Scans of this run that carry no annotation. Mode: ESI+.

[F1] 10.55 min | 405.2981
{(145.0473,0.080), (163.1500,0.104), (169.0887,0.084), (189.0524,0.240), (189.1244,0.084), (192.0755,0.080), (203.0705,0.089), (213.0504,0.123), (229.0876,0.093), (243.1012,0.156), (245.1153,0.182), (255.1058,0.173), (282.1176,0.076), (295.1245,0.101), (327.1552,0.076), (334.1200,0.225), (335.1294,0.238), (342.8639,0.076), (389.3702,0.084), (403.1885,0.203), (403.2236,0.129), (405.2995,1.000)}

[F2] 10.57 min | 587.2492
{(113.0592,0.029), (159.1150,0.029), (225.0517,0.029), (228.0786,0.033), (233.0904,0.042), (237.1141,0.035), (245.0360,0.033), (249.1496,0.086), (267.0601,0.046), (281.0766,0.041), (282.0838,0.031), (310.1013,0.041), (322.1070,0.057), (327.1594,0.037), (338.1063,0.099), (340.1245,0.036), (345.2396,0.057), (347.0332,0.058), (381.1996,0.033), (585.2988,0.034), (585.4174,0.035), (587.2476,1.000)}

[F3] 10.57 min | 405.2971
{(82.9427,0.172), (111.0836,0.189), (132.0893,0.193), (133.0989,0.181), (159.1205,0.177), (163.1144,0.235), (163.1457,0.206), (189.0546,0.744), (212.1075,0.164), (213.0563,0.433), (220.1102,0.177), (243.1020,0.160), (267.0341,0.164), (297.1461,0.185), (325.2966,0.193), (334.1177,0.382), (334.2417,0.177), (335.1237,0.328), (361.3580,0.168), (403.1887,1.000), (403.2436,0.307), (403.3246,0.277)}

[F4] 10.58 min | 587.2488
{(107.0837,0.046), (115.0760,0.055), (121.0274,0.053), (122.0288,0.064), (163.1467,0.075), (217.1233,0.057), (234.1279,0.067), (265.0924,0.095), (280.0625,0.056), (284.0594,0.051), (303.1665,0.050), (310.0686,0.048), (325.1527,0.048), (338.1005,0.111), (339.2313,0.073), (345.2418,0.090), (347.0441,0.048), (381.2172,0.092), (482.3623,0.052), (585.3046,0.056), (585.4031,0.086), (587.2469,1.000)}

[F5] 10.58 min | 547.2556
{(95.0860,0.059), (109.0961,0.044), (115.0763,0.046), (123.0434,0.051), (135.0630,0.059), (171.0271,0.051), (175.1106,0.067), (190.0604,0.047), (211.0748,0.046), (213.0541,0.042), (214.0423,0.071), (227.0551,0.045), (250.1593,0.080), (258.0332,0.103), (265.1162,0.043), (273.0583,1.000), (274.0626,0.201), (275.0651,0.050), (318.1449,0.069), (545.2569,0.046), (545.3831,0.052), (547.2532,0.054)}

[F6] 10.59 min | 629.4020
{(121.1003,0.049), (166.0487,0.042), (189.0574,0.056), (194.1241,0.040), (217.1194,0.087), (266.1475,0.062), (319.1893,0.078), (339.2872,0.043), (347.1827,1.000), (348.1864,0.166), (405.2997,0.118), (417.2588,0.070), (419.2901,0.050), (586.4152,0.044), (611.4045,0.042), (629.3983,0.073)}

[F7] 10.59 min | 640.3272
{(121.0266,0.122), (150.0550,0.113), (161.1319,0.052), (166.0497,0.662), (167.0529,0.062), (168.0818,0.069), (175.0383,0.138), (181.0885,0.083), (187.0391,0.068), (196.1121,0.178), (197.1129,0.052), (203.0702,0.364), (204.0745,0.072), (224.1058,0.050), (234.1145,0.077), (266.1543,0.342), (267.1604,0.055), (284.1632,0.094), (328.1890,0.106), (396.2537,1.000), (397.2560,0.293), (640.3264,0.649)}

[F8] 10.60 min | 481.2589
{(123.0414,0.052), (215.0706,0.079), (243.0983,0.057), (251.0664,0.328), (269.0802,0.080), (281.1116,0.043), (305.1169,0.053), (323.1290,0.086), (397.1952,0.056), (425.1898,0.085), (439.2196,0.092), (440.1090,0.041), (479.2232,0.124), (479.2708,1.000), (479.3505,0.076), (481.2598,0.646)}

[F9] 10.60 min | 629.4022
{(121.0300,0.131), (166.0509,0.078), (217.1235,0.155), (223.1291,0.104), (229.0894,0.081), (231.1727,0.080), (243.1021,0.080), (251.0922,0.078), (347.1850,1.000), (348.1858,0.236), (377.2541,0.089), (396.2471,0.139), (405.2442,0.088), (405.3002,0.747), (406.3040,0.121), (418.2575,0.088), (454.2119,0.075), (511.2959,0.094), (555.3774,0.087), (586.4148,0.128), (611.3886,0.101), (627.4584,0.112)}

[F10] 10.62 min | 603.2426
{(125.0580,0.048), (203.0722,0.046), (243.0974,0.043), (267.0269,0.043), (267.0641,1.000), (268.0669,0.230), (269.0657,0.051), (313.0522,0.284), (314.0548,0.054), (338.0988,0.088), (345.2445,0.069), (585.2373,0.056), (603.2385,0.255)}

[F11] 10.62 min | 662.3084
{(121.0296,0.117), (181.0899,0.071), (184.0142,0.057), (188.0312,0.101), (212.0045,0.054), (228.1367,0.224), (238.1590,0.055), (256.0996,0.137), (265.0822,0.056), (267.0610,0.117), (268.0695,0.071), (306.1488,0.102), (377.2686,0.089), (405.3002,0.807), (406.2986,0.224), (416.1038,0.092), (432.1074,0.162), (484.1677,0.069), (500.1713,0.792), (501.1754,0.161), (660.4211,0.279), (662.3088,1.000)}

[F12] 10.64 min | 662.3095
{(121.0290,0.040), (125.0597,0.043), (135.1171,0.064), (188.0306,0.050), (228.1368,0.044), (239.0652,0.042), (255.1023,0.043), (279.1285,0.041), (405.2963,1.000), (406.3021,0.227), (484.1775,0.050), (500.1677,0.654), (501.1652,0.074), (522.5031,0.065), (659.2795,0.058), (659.4521,0.048), (660.4323,0.072), (662.3112,0.667)}

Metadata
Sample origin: Citrus sinensis
Instrument: maXis 4G
Study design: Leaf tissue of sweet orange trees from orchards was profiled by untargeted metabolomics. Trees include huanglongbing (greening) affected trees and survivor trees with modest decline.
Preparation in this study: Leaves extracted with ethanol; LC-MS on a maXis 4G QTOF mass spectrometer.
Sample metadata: method: maXis 4G LC-MS; material: leaf; extract: ethanol
Study: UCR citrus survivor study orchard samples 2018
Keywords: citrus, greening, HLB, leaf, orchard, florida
